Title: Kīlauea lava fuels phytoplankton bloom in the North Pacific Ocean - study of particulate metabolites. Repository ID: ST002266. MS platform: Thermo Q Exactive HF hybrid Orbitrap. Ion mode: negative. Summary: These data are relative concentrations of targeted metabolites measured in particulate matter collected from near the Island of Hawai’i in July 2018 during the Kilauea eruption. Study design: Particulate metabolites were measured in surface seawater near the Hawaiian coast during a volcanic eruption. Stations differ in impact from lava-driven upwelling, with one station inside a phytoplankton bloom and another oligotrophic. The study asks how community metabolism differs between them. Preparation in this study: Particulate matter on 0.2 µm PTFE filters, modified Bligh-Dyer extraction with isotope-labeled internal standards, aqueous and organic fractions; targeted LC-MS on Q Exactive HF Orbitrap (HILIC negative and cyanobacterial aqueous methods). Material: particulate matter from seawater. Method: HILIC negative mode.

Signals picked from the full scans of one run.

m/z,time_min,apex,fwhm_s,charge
107.0352,13.96,5.5e5,7,-
60.8694,13.99,4.1e5,4,-
106.0400,14.01,1.6e6,4,-
83.0239,14.01,4.6e5,5,-
206.9522,14.11,3.7e5,142,-
148.9611,14.13,9.0e5,221,-
60.9831,14.16,6.0e5,30,-
339.9046,14.19,6.6e5,87,-
114.9352,14.20,3.7e5,6,-
132.9834,14.25,1.7e6,40,-
106.0400,14.27,1.0e6,4,-
107.0352,14.27,4.9e5,10,-
106.0400,14.34,8.8e5,5,-
114.9352,14.34,3.7e5,9,-
90.9702,14.39,3.7e6,226,-
106.0400,14.51,8.3e5,8,-
107.0352,14.51,4.1e5,9,-
60.8694,14.51,4.0e5,11,-
61.0024,14.51,3.9e5,5,-
171.9907,14.51,3.8e5,7,-
76.9902,14.54,1.1e6,39,-
102.9876,14.56,7.6e5,21,-
62.9961,14.65,4.5e6,123,-
256.8769,14.66,4.4e5,4,-
136.9391,14.68,8.1e6,7,-
337.9066,14.68,1.4e6,170,-
96.7129,14.68,7.1e5,6,-
97.0292,14.69,3.8e5,5,-
434.8012,14.71,6.8e5,21,-
95.9510,14.71,5.3e5,17,-
198.9270,14.71,4.0e5,10,-
96.9589,14.72,1.4e9,18,1
194.9270,14.72,2.1e8,18,-
314.8648,14.72,3.9e7,17,1
196.9229,14.72,2.0e7,18,-
97.9583,14.72,1.1e7,18,-
196.9308,14.72,3.6e6,17,-
176.9163,14.72,3.1e6,17,-
97.9631,14.72,2.4e6,17,-
532.7694,14.72,1.3e6,16,1
318.8572,14.72,8.6e5,17,-
140.9765,14.72,8.0e5,6,-
81.9519,14.72,6.5e5,16,-
100.9589,14.72,6.2e5,16,-
334.8351,14.72,3.7e5,18,-
79.9562,14.74,9.7e6,17,-
195.9265,14.74,3.2e6,18,-
174.9368,14.74,1.5e6,30,-
95.9832,14.74,6.7e5,7,-
227.7399,14.74,5.0e5,15,-
414.8289,14.74,3.7e5,14,-
213.0732,14.74,3.7e5,22,-
96.9766,14.75,1.6e6,18,-
216.9090,14.75,1.4e6,19,-
96.8699,14.75,6.4e5,15,-
292.8953,14.75,6.2e5,11,-
97.0089,14.75,5.4e5,8,-
97.0473,14.75,5.4e5,14,-
96.8884,14.75,5.0e5,16,-
198.9186,14.75,4.1e5,18,-
330.8423,14.77,9.7e6,16,-
97.2052,14.77,1.3e6,8,-
96.7136,14.77,1.3e6,7,-
332.8378,14.77,1.3e6,15,-
317.8611,14.77,8.6e5,15,-
548.7467,14.77,7.5e5,15,-
412.8324,14.77,7.4e5,12,-
97.0294,14.77,7.0e5,9,-
254.8944,14.77,3.4e5,17,-
60.8695,14.79,4.8e5,5,-
217.8973,14.82,1.2e6,24,-
114.9352,14.82,4.0e5,58,-
227.7367,14.83,3.7e5,17,-
436.7985,14.83,3.7e5,17,-
195.9313,14.85,7.6e5,19,-
103.9978,14.85,6.9e5,31,-
232.8744,14.86,2.1e6,25,-
262.9026,14.86,8.1e5,24,-
205.1595,14.88,3.5e5,29,-
96.9355,14.88,3.4e5,5,-
216.8967,14.89,7.8e6,25,-
218.8937,14.89,1.5e6,24,-
96.7137,14.89,1.0e6,6,-
96.9773,14.89,8.5e5,5,-
60.9830,14.89,7.1e5,17,-
336.8342,14.89,5.5e5,26,-
60.8694,14.89,4.2e5,8,-
62.9961,14.91,4.2e6,7,-
236.8836,14.91,6.5e5,20,-
61.1147,14.91,5.0e5,47,-
136.9391,14.96,9.2e6,23,1
272.8549,14.96,3.6e5,16,-
96.7136,14.97,4.9e5,6,-
60.0080,14.99,1.5e6,112,-
164.9343,14.99,9.3e5,29,1
226.0542,14.99,3.7e5,139,-
60.9919,15.00,4.4e8,648,-
152.9168,15.00,2.7e6,30,-
256.8771,15.00,4.1e5,21,-
180.9120,15.00,3.8e5,27,-
